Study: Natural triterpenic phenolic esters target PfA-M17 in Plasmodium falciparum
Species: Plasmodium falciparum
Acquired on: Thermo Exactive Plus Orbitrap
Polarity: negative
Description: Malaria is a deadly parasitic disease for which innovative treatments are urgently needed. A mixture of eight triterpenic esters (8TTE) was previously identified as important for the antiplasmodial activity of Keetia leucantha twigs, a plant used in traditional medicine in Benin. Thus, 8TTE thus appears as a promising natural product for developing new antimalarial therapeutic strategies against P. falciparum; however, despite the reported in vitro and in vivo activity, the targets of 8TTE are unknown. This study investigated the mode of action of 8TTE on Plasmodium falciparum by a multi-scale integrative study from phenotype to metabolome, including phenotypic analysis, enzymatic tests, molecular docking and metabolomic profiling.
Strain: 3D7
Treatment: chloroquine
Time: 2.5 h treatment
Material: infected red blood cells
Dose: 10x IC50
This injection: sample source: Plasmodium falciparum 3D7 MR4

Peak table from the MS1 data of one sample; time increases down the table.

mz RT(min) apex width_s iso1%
256.227 15.75 2.4e6 7 17
300.253 15.75 1.2e6 11 18
652.209 15.76 1.1e6 5 30
325.601 15.76 9.7e5 6 31
533.415 15.77 5.1e5 12 33
406.280 15.77 4.5e5 14 22
427.122 15.78 8.8e5 5 42
401.337 15.79 8.6e5 20 23
271.202 15.79 6.4e5 8 16
272.222 15.81 1.5e6 7 16
577.769 15.92 6.5e5 6 57
270.207 15.94 3.4e6 8 16
397.306 15.96 2.6e6 7 23
300.217 15.98 9.4e5 13 17
356.207 15.98 5.2e5 9 19
296.185 16.00 1.7e6 7 17
268.227 16.00 1.2e6 8 17
298.201 16.00 4.3e5 8 17
254.212 16.02 1.1e6 7 16
345.238 16.07 7.3e5 46 -
535.083 16.13 8.4e5 6 40
395.290 16.13 7.7e5 13 24
273.181 16.15 8.0e5 8 13
388.269 16.17 4.9e5 14 21
319.211 16.18 1.7e6 5 19
445.327 16.18 6.3e5 8 24
432.259 16.20 9.3e5 6 25
261.133 16.21 1.6e6 7 14
594.002 16.25 6.8e5 11 14
456.295 16.25 4.5e5 7 25
286.238 16.26 4.4e6 8 17
270.170 16.26 4.3e5 8 14
343.259 16.29 9.4e5 11 19
290.196 16.30 5.3e5 15 15
533.415 16.31 1.0e6 8 27
314.196 16.34 1.3e6 8 18
385.270 16.34 6.4e5 8 22
476.369 16.35 2.1e6 9 27
808.115 16.35 1.3e6 6 27
403.554 16.35 1.0e6 6 24
